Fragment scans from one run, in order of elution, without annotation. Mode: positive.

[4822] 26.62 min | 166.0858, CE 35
Top	120.0212
Mid	148.9908

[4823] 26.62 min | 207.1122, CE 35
Top	188.9646, 151.0635, 133.0409
High	179.1425, 177.0793, 161.1891, 147.0119, 144.9795, 88.9554
Mid	198.0707

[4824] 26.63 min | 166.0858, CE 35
Top	120.9621
Mid	149.9421, 120.0333

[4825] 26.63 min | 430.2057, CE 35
Top	166.9939, 166.0620
High	385.1652
Mid	413.3365, 412.3869

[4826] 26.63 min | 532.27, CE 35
Top	514.3307, 366.8135, 348.8436
High	204.9789, 186.8730, 165.9246
Mid	442.4186, 369.1990, 365.6898, 334.2897

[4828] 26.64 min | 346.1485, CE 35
Top	165.9918
Mid	327.9583, 262.2771, 119.9753

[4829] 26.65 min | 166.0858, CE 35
Top	121.0298
High	120.0748
Mid	149.9368

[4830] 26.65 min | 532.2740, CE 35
Top	514.2719, 349.1586
High	515.3215, 486.1851, 399.9861, 370.2496, 366.9573, 204.9037, 166.1216
Mid	173.0760

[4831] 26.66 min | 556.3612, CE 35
Top	538.2557, 424.1478
High	406.3494, 394.4290, 390.9526, 372.9960
Mid	520.1275, 514.9789, 485.1351, 376.3077

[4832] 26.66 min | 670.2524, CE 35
Top	653.1803, 509.0369, 325.2444
High	635.5106, 588.0082, 507.8696, 326.1052, 288.8715
Mid	551.2592, 490.5393

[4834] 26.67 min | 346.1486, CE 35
Top	165.9483
Mid	328.1855, 262.2083, 120.0334

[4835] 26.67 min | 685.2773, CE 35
Top	520.3041

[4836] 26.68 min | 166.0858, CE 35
Top	120.9507
Mid	150.0299, 120.0067

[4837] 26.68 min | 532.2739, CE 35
Top	513.9075, 349.0755, 331.2305, 166.1381
High	495.7669, 482.4031, 400.2551, 367.0148, 204.9670, 187.0993

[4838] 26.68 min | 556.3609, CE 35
Top	538.1446, 424.2859
High	394.2307, 391.0367
Mid	527.4738, 513.2729, 494.1983, 473.0593, 436.8924, 332.2051

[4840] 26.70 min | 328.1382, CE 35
Top	310.1329

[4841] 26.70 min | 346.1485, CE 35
Top	166.0735
High	262.0811
Mid	328.3128, 263.2522, 120.0717

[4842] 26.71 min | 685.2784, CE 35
Top	520.2244

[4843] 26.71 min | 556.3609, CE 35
Top	538.3418, 424.2923
High	525.1306, 394.1150
Mid	538.9446, 520.6849, 495.4008, 406.1558, 390.8918, 373.0994

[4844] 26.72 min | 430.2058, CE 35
Top	167.0469, 165.9936
High	413.0613, 385.0827
Mid	423.0227, 414.3318, 395.0523, 341.0602, 248.1599

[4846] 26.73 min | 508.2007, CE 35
Top	166.0698
High	490.0775
Mid	328.1292

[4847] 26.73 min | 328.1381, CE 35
Top	310.1330

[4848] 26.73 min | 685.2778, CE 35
Top	520.3149

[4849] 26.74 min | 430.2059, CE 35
Top	166.9785, 165.9927
High	385.1546
Mid	413.3030

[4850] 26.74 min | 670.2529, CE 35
Top	324.9624
High	653.3874, 635.1904, 509.2218, 507.8828, 488.0201, 325.8873
Mid	622.3923, 289.0055, 271.0094

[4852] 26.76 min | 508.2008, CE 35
Top	166.0515
Mid	490.0117

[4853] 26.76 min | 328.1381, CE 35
Top	310.1399

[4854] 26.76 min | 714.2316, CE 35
Top	549.1360
Mid	696.4803, 678.3997, 660.0186, 643.3049, 633.5405, 552.0375, 534.1846, 533.4662, 512.8533

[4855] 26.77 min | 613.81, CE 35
Top	595.1435
High	604.1428, 596.3189, 577.5135, 517.3274, 501.3043, 487.2436, 449.4337, 448.2797, 412.2748

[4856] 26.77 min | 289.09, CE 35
Top	271.1789, 252.9879
High	243.1159, 126.9106
Mid	280.7529, 260.7269, 241.0797, 225.1606, 223.1874, 170.8746

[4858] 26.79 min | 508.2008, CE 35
Top	166.0517
Mid	490.0676, 345.8160

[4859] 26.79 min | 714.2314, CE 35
Top	548.9804
High	696.0173
Mid	696.6865, 678.4022, 660.4036, 653.4395, 516.2091, 409.2219, 340.1538, 294.2459

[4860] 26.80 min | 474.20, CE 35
Top	166.0119
High	456.1835
Mid	464.8029, 455.2090, 438.1497, 312.2248, 180.2262

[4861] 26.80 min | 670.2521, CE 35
Top	653.1724, 635.4634, 508.9070, 491.3587, 325.0584
High	658.7158, 652.1098, 506.0107, 439.6860, 325.7540

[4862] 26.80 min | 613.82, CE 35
Top	596.4318, 595.0819
High	605.7153, 593.6248, 591.3815, 569.6315, 535.0148, 498.3845, 484.3953, 434.5005

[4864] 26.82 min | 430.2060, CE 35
Top	166.0720
Mid	412.3227

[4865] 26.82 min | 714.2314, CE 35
Top	549.1202
High	702.1546, 551.5056
Mid	696.1159, 678.5115, 665.5580, 630.4502, 534.5571, 415.1885, 350.1667

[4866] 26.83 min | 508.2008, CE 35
Top	167.0449, 166.0466
High	491.1265
Mid	499.8795, 481.6589, 445.0671, 366.8605, 347.2223, 329.1221

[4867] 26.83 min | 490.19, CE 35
Top	472.1888, 310.1962, 166.0479
High	328.1277
Mid	454.4040, 419.3979

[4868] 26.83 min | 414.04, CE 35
Top	324.0656
High	378.1381, 249.1368, 165.9871
Mid	396.2575, 395.3188, 354.1035, 294.0702, 252.3191, 236.2578

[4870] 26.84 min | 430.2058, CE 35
Top	165.9764
Mid	412.1844

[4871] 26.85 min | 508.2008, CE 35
Top	491.1856, 167.0480, 166.0839
High	500.2953, 473.2369, 427.4111
Mid	423.8466, 418.3589, 385.7839, 347.0150

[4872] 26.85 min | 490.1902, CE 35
Top	472.2313, 310.1287
High	328.1939, 166.0438
Mid	454.3217

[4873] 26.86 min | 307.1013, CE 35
Top	289.1806
High	270.9849, 261.0958, 253.0834, 145.0180
Mid	278.9830, 241.0477, 225.0231, 198.8785, 181.1227

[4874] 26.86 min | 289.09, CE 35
Top	271.0646
High	280.1317, 253.0446, 127.0121
Mid	242.9716, 224.9507, 223.0003, 211.0891, 199.2108, 144.9344

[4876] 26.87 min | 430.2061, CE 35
Top	165.9898
Mid	412.1039

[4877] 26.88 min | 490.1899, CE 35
Top	472.2254, 310.2529
High	328.2301, 166.0431
Mid	454.1321

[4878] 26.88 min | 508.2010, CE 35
Top	491.0707, 167.0111, 166.0084
Mid	467.3155, 411.0203, 383.1865, 346.7011, 311.1986, 289.1667, 203.1554

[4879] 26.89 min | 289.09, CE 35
Top	271.0631, 126.9999
High	279.8658, 253.0942
Mid	242.9422, 235.0461, 224.8696, 210.9778, 200.0017, 199.0844

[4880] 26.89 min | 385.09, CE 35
Top	367.0329, 325.0053, 295.0150
High	349.0471, 276.9028
Mid	306.9115, 264.8435, 259.0139, 252.2098

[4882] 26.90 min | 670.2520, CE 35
Top	507.7343, 324.8394
High	652.2998
Mid	651.3281, 508.3929, 486.7236, 342.8754, 328.1251, 271.0936, 253.2211

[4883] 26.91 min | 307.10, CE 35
Top	288.9513
High	271.0638, 261.0131, 241.1202, 145.0111
Mid	288.2832, 270.2599, 220.1577, 217.0605, 199.1313

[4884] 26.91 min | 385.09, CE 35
Top	367.0639, 325.0430, 295.0270
High	348.9494, 276.9874
Mid	366.4455, 336.9086, 306.9867, 259.0829, 252.0747

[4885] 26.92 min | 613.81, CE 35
Top	596.5081, 595.2053, 577.5451, 452.4869, 443.2828, 355.3568, 302.0439, 264.9311
High	524.2456, 433.2139

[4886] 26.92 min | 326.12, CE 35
Top	308.0580, 289.8609, 269.1557
High	290.9592, 272.0253, 270.2168, 268.1591, 259.8388
Mid	280.0567, 162.9412

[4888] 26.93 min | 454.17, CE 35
Top	166.1194
Mid	436.3308, 288.9716, 270.9401

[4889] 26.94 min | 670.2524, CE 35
Top	508.0598, 324.9023
High	654.0399, 652.4616, 634.4102, 499.2101, 270.8617
Mid	660.9756, 486.8787, 288.8469

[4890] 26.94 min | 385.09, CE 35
Top	367.0179, 348.9557, 325.0409, 294.9011, 277.0008
Mid	366.2410, 336.9234, 306.9160, 259.1300, 252.0116

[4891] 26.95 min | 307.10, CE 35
Top	288.9659
High	271.1291, 261.0441, 145.0614
Mid	278.9872, 253.0714, 243.0261, 240.9160, 229.1371, 211.0038

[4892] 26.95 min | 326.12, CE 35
Top	308.0761, 289.8068, 269.3015
High	290.8405, 280.1324, 272.0555, 270.1578
Mid	273.0416, 258.3099, 254.1010

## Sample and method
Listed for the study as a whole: food metagenome, blank sample
Acquired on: LTQ-FT (Thermo Fisher Scientific)
This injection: food: Honey; organism: food metagenome
Dataset: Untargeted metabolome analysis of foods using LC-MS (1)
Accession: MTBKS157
